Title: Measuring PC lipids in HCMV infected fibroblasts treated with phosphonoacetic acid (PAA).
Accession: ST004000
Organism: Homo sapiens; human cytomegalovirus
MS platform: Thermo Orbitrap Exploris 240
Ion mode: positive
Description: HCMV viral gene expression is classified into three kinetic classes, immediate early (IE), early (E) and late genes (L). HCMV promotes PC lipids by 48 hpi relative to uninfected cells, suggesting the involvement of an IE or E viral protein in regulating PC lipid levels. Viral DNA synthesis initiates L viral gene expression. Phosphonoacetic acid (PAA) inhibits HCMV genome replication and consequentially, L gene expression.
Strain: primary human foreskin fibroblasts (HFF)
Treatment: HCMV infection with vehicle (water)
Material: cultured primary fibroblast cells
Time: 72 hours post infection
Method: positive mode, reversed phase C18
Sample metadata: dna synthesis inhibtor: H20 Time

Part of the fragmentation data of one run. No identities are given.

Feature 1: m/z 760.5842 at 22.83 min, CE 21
86.9091;139
167.0558;138
184.0731;1000
221.0848;185
223.1203;119
239.0945;243
281.0518;365
283.0489;194
299.0618;535
300.0631;387
301.0610;325
355.0708;259
359.0304;220
361.0250;239
416.0360;252
417.0322;300
429.0879;239
431.0885;231
467.7318;135
504.1112;155
505.1078;187
611.3915;140
760.5859;895

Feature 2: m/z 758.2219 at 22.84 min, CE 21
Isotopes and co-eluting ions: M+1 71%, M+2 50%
91.0569;25
98.0417;25
149.0448;91
167.0554;50
184.0732;62
221.0844;48
225.0432;35
239.0952;58
281.0511;131
285.0093;31
293.3212;25
299.0621;314
341.0183;59
355.0695;130
359.0289;189
415.0365;163
429.0885;92
431.8796;23
503.1074;109
758.2208;1000

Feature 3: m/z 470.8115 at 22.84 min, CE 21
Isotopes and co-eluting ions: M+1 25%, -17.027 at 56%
68.0455;950
70.0601;808
77.9588;771
86.0540;741
101.0117;897
130.9200;689
144.1846;785
146.0244;790
249.8687;877
269.9239;1000

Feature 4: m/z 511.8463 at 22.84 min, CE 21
100.8517;809
139.0439;1000
149.1942;919
219.0352;816
258.7401;927
297.2528;942

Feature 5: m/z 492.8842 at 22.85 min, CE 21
58.9881;43
74.9928;46
102.1277;1000
103.1310;41
117.1081;36
158.9636;71
187.1695;37
191.8193;41
191.8311;38
254.9062;36
332.7851;40
406.7205;40

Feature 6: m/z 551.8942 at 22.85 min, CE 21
79.9816;155
79.9847;147
92.0023;151
203.0859;1000
219.0025;154
393.1194;146
501.2070;149

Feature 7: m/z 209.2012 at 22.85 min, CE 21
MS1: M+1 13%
62.0693;10
110.0330;10
149.0234;17
209.2012;1000

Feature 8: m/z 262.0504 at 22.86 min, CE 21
73.0240;814
74.9131;837
95.0396;845
132.0997;845
219.8449;807
256.2521;1000

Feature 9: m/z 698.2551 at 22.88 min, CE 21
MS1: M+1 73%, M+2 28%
80.0131;218
98.9585;274
99.0136;213
115.9481;205
221.0845;483
225.0431;334
225.1223;202
232.2250;211
239.0953;414
243.9355;235
276.3302;193
295.1038;404
299.0611;278
369.1231;378
393.4275;214
698.2541;1000

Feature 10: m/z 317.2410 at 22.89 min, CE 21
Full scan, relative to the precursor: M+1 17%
68.9185;209
102.1277;1000
106.9506;189

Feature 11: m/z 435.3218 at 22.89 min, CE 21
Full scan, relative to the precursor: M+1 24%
63.9018;169
91.9773;167
113.8526;178
140.8455;170
203.0855;1000
232.0365;173
243.9664;188
279.9289;186
334.3173;162

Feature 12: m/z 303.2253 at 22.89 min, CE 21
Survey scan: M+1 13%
52.5952;228
53.6191;252
68.4954;227
77.1392;228
102.1277;1000
136.3813;231
169.1560;233
185.4664;273
192.7337;219

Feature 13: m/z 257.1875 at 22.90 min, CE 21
155.2043;54
196.0047;73
216.9433;72
257.1876;1000

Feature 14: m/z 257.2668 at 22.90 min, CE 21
68.9840;41
120.8927;40
188.0765;52
195.0123;61
203.9540;45
237.0524;40
257.2669;1000

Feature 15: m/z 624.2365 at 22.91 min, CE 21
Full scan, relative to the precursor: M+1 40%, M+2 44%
88.0198;204
88.9084;171
96.9800;181
112.9810;165
196.9870;174
203.0854;1000
221.0846;318
225.0431;254
230.0342;167
239.0937;289
256.1910;199
295.1039;251
440.5291;178
469.3802;198
543.5916;193
614.9361;206
619.5518;181
624.2338;646

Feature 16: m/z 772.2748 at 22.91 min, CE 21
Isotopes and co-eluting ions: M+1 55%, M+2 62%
203.0857;1000
356.0557;212
402.8560;236
539.5072;220
616.2016;208
717.5940;263
772.2750;456

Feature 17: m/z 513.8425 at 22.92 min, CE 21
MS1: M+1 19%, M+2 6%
120.0200;946
125.1023;750
126.9742;760
127.8455;823
150.8692;894
243.9627;979
258.1867;784
259.9666;833
264.2186;834
369.6695;899
380.0813;978
456.0876;1000

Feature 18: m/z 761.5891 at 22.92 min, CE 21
103.8924;160
105.1048;157
184.0735;1000
203.0852;974
276.0740;144
281.0513;177
283.0505;171
299.0619;252
301.0605;249
344.0139;146
355.9640;167
710.4089;174
761.5836;751

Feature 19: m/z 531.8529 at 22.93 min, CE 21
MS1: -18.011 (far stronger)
79.1127;872
95.0087;922
180.1732;993
214.1730;897
239.2362;854
266.2729;793
277.0214;814
408.7477;970
420.7170;1000
491.5614;885

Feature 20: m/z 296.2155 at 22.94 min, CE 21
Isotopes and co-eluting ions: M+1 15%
74.9821;35
90.9768;139
114.8644;35
125.1072;184
203.0860;166
207.1854;499
296.2154;1000

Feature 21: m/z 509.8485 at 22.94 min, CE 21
63.9838;854
221.0917;858
234.8427;1000
462.0147;811

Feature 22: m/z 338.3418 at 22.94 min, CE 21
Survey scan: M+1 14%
57.0604;79
59.9342;88
180.1954;82
236.2853;78
245.0102;76
256.2633;102
282.9738;90
338.3416;1000

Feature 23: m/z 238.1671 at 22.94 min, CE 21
54.0736;52
64.0556;53
65.9629;49
103.8755;59
131.0857;243
132.0889;149
238.1669;1000

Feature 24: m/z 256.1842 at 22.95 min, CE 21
104.9344;8
124.1482;8
141.8420;8
150.8820;8
177.9945;9
194.0093;117
203.0851;44
211.1254;8
256.1842;1000

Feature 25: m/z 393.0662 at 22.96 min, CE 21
71.0856;194
101.0583;161
149.0235;588
150.0265;251
162.7941;170
202.0774;1000
248.9144;674
273.9587;194
274.2242;167
308.9718;367
317.3682;165
367.8798;170
379.7136;172
393.0653;581

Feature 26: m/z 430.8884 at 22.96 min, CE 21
98.9841;299
158.9640;664
202.0780;1000
314.6823;204

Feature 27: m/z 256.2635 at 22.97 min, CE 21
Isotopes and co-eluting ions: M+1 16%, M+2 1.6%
169.9567;8
194.0090;121
195.0129;10
202.0777;32
203.0830;9
249.9961;8
256.2633;1000

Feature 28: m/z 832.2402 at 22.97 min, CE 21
131.8747;49
182.9970;46
186.8965;53
202.0778;255
221.0843;64
225.0434;59
239.0949;82
281.0501;81
285.0087;54
299.0623;173
355.0701;482
359.0287;64
415.0363;120
429.0873;69
471.5446;53
481.5701;49
815.3207;48
832.2407;1000

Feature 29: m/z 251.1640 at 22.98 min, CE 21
78.0168;152
202.0775;667
251.1634;1000

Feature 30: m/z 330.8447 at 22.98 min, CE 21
106.0344;177
180.8484;186
202.0781;1000
271.8409;170
292.2608;165
330.8455;304

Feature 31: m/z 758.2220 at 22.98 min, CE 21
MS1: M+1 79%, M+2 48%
144.9992;22
149.0448;73
167.0552;61
184.0733;48
191.8692;24
202.0773;130
221.0844;65
225.0424;58
239.0950;79
281.0514;118
283.6937;23
285.0089;37
295.1035;26
299.0614;306
334.2794;24
341.0185;53
355.0691;114
359.0276;153
384.8791;24
408.3783;24
415.0362;130
429.0898;133
453.8846;25
503.1073;140
671.1484;23
758.2214;1000

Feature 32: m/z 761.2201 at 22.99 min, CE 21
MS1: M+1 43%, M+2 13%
91.9482;56
100.0128;72
110.0246;61
184.0732;283
202.0776;356
203.0859;74
301.0580;74
398.8961;59
761.2218;1000

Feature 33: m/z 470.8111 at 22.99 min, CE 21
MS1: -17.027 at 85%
51.0008;189
119.8769;172
133.1243;199
160.1850;178
202.0773;1000
210.8966;175
244.8583;171
294.7778;183
366.3262;184
417.0465;178
441.4619;196

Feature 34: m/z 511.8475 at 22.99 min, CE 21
98.0169;155
117.9524;161
177.0015;153
183.1617;156
201.0040;187
201.1226;162
202.0774;1000
299.3297;193
411.0830;173

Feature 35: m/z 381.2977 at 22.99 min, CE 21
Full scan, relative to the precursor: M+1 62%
61.0240;144
79.0330;153
91.8894;154
112.9530;147
153.1153;143
202.0775;1000
203.0844;195
292.1246;143
321.3328;161
347.0628;144

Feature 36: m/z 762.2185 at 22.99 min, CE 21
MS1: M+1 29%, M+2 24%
79.8691;146
184.0733;435
193.1036;160
202.0773;829
398.6662;170
612.2696;191
733.0290;206
762.2173;1000

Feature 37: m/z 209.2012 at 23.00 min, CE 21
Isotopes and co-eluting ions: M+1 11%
48.9174;13
149.0228;18
166.8291;12
201.2235;13
209.2012;1000

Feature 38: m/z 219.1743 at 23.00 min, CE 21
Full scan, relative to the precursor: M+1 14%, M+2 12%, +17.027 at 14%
48.9990;65
52.0829;63
63.0167;58
201.2132;66
219.1743;1000

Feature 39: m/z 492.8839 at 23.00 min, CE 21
56.0739;55
84.9697;52
85.1013;89
102.1277;1000

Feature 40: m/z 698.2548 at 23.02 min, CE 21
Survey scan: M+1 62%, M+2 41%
101.8727;166
177.0184;130
203.0855;938
221.0845;360
225.0435;224
239.0951;323
295.1031;370
299.0617;168
369.1219;223
698.2544;1000
